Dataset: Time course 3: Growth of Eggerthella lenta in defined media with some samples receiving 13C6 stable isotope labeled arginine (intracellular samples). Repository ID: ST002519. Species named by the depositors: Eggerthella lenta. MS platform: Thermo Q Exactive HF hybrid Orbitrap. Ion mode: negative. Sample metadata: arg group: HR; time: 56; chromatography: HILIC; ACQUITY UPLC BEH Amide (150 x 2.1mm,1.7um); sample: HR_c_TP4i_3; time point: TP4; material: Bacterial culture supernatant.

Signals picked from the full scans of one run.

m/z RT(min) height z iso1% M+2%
378.204 6.83 5.3e4 1 22 -
158.939 6.83 2.0e4 - - -
720.687 6.83 1.4e4 - - -
548.767 6.84 1.9e5 1 9 40
716.691 6.84 7.5e4 1 32 73
800.652 6.84 6.7e4 1 45 70
202.929 6.84 6.3e4 - - -
884.614 6.84 3.1e4 - - -
758.671 6.84 2.6e4 - - -
759.671 6.84 2.2e4 - - -
842.632 6.84 1.6e4 - - -
300.879 6.84 1.6e4 - - -
468.802 6.84 1.4e4 - - -
129.373 6.85 3.6e4 - - -
128.548 6.85 3.5e4 - - -
843.632 6.85 3.4e4 1 60 -
886.612 6.85 3.3e4 - - -
130.930 6.85 2.9e4 - - -
84.970 6.85 2.0e4 - - -
132.962 6.85 1.6e4 - - -
384.841 6.85 1.6e4 - - -
187.098 6.85 1.3e4 - - -
760.669 6.86 2.0e4 - - -
885.613 6.87 2.1e4 - - -
804.649 6.87 1.3e4 - - -
128.934 6.90 1.2e5 - - -
552.764 6.90 1.7e4 - - -
128.062 6.90 1.5e4 - - -
113.926 6.91 1.7e5 - - -
130.051 6.91 1.6e5 - - -
111.020 6.91 1.0e5 - - -
144.893 6.91 2.0e4 - - -
116.997 6.91 1.8e4 - - -
406.105 6.94 1.4e5 - - -
117.919 6.94 1.1e5 - - -
186.023 6.94 9.2e4 - - -
360.099 6.94 7.7e4 - - -
214.049 6.94 7.4e4 - - -
213.010 6.94 7.2e4 - - -
275.010 6.94 4.1e4 - - -
370.815 6.94 3.1e4 - - -
91.001 6.94 2.4e4 - - -
231.013 6.94 1.9e4 - - -
490.731 6.94 1.6e4 - - -
538.738 6.94 1.4e4 - - -
128.072 6.94 1.4e4 - - -
456.775 6.94 1.3e4 - - -
165.023 6.95 4.6e4 - - -
90.987 6.95 4.0e4 - - -
321.016 6.95 2.3e4 - - -
288.851 6.95 2.0e4 - - -
117.043 6.95 2.0e4 - - -
454.777 6.95 1.9e4 - - -
406.769 6.95 1.6e4 - - -
132.013 6.96 2.9e4 - - -
372.813 6.96 1.7e4 - - -
144.930 6.96 1.6e4 - - -
293.176 6.96 1.5e4 - - -
102.020 6.98 1.6e5 - - -
115.897 6.98 1.0e5 - - -
286.854 6.98 3.3e4 - - -
364.870 6.98 1.5e4 - - -
118.931 6.99 7.3e4 - - -
90.988 6.99 5.2e4 - - -
442.813 6.99 3.8e4 - - -
368.813 6.99 2.5e4 - - -
120.928 6.99 2.1e4 - - -
128.988 6.99 1.8e4 - - -
61.988 7.00 1.8e5 - - -
98.939 7.00 1.6e5 - - -
444.813 7.00 2.0e4 - - -
196.947 7.00 1.5e4 - - -
358.852 7.01 5.5e4 - - -
129.936 7.03 7.7e4 - - -
100.915 7.03 7.1e4 - - -
360.852 7.03 3.5e4 - - -
326.816 7.03 1.3e4 - - -
158.046 7.03 1.3e4 - - -
86.000 7.03 1.3e4 - - -
200.890 7.04 7.1e4 - - -
132.868 7.04 7.0e4 - - -
145.950 7.04 6.3e4 - - -
100.930 7.04 3.5e4 - - -
194.924 7.05 3.9e4 - - -
162.940 7.05 3.2e4 - - -
117.042 7.05 2.1e4 - - -
148.939 7.05 1.6e4 - - -
348.822 7.05 1.4e4 - - -
134.865 7.06 5.4e4 - - -
276.890 7.06 2.4e4 - - -
115.929 7.06 1.5e4 - - -
163.898 7.07 1.7e5 - - -
192.929 7.07 1.1e5 - - -
328.810 7.07 1.1e5 - - -
165.895 7.07 6.7e4 - - -
190.861 7.07 2.1e4 - - -
245.875 7.07 1.5e4 - - -
115.913 7.08 2.4e4 - - -
182.897 7.08 1.8e4 - - -
183.934 7.11 3.9e4 - - -
168.981 7.11 2.2e4 - - -
342.878 7.11 1.6e4 - - -
234.873 7.11 1.6e4 - - -
84.009 7.11 1.4e4 - - -
101.220 7.11 1.3e4 - - -
130.051 7.12 1.8e5 - - -
129.936 7.12 1.7e5 - - -
135.895 7.12 1.7e5 - - -
213.010 7.12 1.4e5 - - -
232.932 7.12 1.4e5 1 23 -
132.924 7.12 9.1e4 - - -
230.013 7.12 7.6e4 - - -
229.937 7.12 7.2e4 - - -
132.900 7.12 7.1e4 - - -
180.900 7.12 6.0e4 - - -
233.930 7.12 5.6e4 - - -
105.989 7.12 5.4e4 - - -
202.929 7.12 5.4e4 - - -
137.892 7.12 5.1e4 - - -
171.947 7.12 5.0e4 - - -
186.023 7.12 4.3e4 - - -
188.942 7.12 3.6e4 - - -
118.933 7.12 3.1e4 - - -
217.880 7.12 3.0e4 - - -
180.931 7.12 2.5e4 - - -
321.016 7.12 2.5e4 - - -
219.950 7.12 2.4e4 - - -
255.927 7.12 2.1e4 - - -
189.932 7.12 2.1e4 - - -
280.014 7.12 2.1e4 - - -
280.909 7.12 1.9e4 - - -
116.273 7.12 1.7e4 - - -
257.924 7.12 1.7e4 - - -
308.998 7.12 1.7e4 - - -
185.948 7.12 1.6e4 - - -
85.947 7.12 1.5e4 - - -
208.935 7.12 1.5e4 - - -
265.956 7.12 1.4e4 - - -
115.570 7.12 1.4e4 - - -
127.015 7.12 1.3e4 - - -
236.953 7.13 5.3e4 - - -
274.891 7.13 4.9e4 - - -
196.903 7.13 4.8e4 - - -
275.010 7.13 4.3e4 - - -
83.931 7.13 3.4e4 - - -
272.821 7.13 3.4e4 - - -
97.931 7.13 3.1e4 - - -
195.914 7.13 2.3e4 - - -
130.937 7.13 2.0e4 - - -
315.938 7.13 1.9e4 - - -
248.922 7.13 1.8e4 - - -
201.958 7.13 1.7e4 - - -
188.888 7.13 1.7e4 - - -
186.934 7.13 1.7e4 - - -
158.939 7.13 1.6e4 - - -
128.038 7.13 1.5e4 - - -
162.839 7.13 1.3e4 - - -
223.909 7.15 1.6e5 - - -
215.877 7.15 9.6e4 - - -
144.893 7.15 9.4e4 - - -
100.930 7.15 6.9e4 - - -
90.989 7.15 3.6e4 - - -
159.939 7.15 1.9e4 - - -
101.915 7.15 1.6e4 - - -
116.953 7.16 5.8e4 - - -
325.863 7.16 3.3e4 - - -
329.811 7.16 2.7e4 - - -
95.976 7.16 2.4e4 - - -
61.998 7.16 2.1e4 - - -
101.941 7.16 2.1e4 - - -
101.953 7.16 2.1e4 - - -
231.871 7.16 1.8e4 - - -
216.877 7.16 1.8e4 - - -
419.853 7.16 1.5e4 - - -
300.816 7.16 1.4e4 - - -
268.878 7.16 1.2e4 - - -
257.819 7.19 9.4e4 - - -
119.908 7.19 7.7e4 - - -
192.900 7.19 3.1e4 - - -
225.898 7.19 2.3e4 - - -
327.860 7.19 2.2e4 - - -
330.809 7.19 2.0e4 - - -
162.914 7.19 1.6e4 - - -
261.893 7.19 1.4e4 - - -
257.857 7.19 1.4e4 - - -
326.816 7.19 1.4e4 - - -
281.950 7.19 1.4e4 - - -
197.808 7.19 1.3e4 - - -
255.822 7.20 8.5e4 - - -
294.831 7.20 6.9e4 - - -
160.936 7.20 6.1e4 - - -
121.905 7.20 2.4e4 - - -
236.817 7.20 1.9e4 - - -
138.890 7.20 1.8e4 - - -
173.922 7.20 1.5e4 - - -
170.833 7.20 1.4e4 - - -
148.939 7.20 1.3e4 - - -
153.869 7.21 9.4e4 - - -
155.866 7.21 6.1e4 - - -
315.834 7.21 2.8e4 - - -
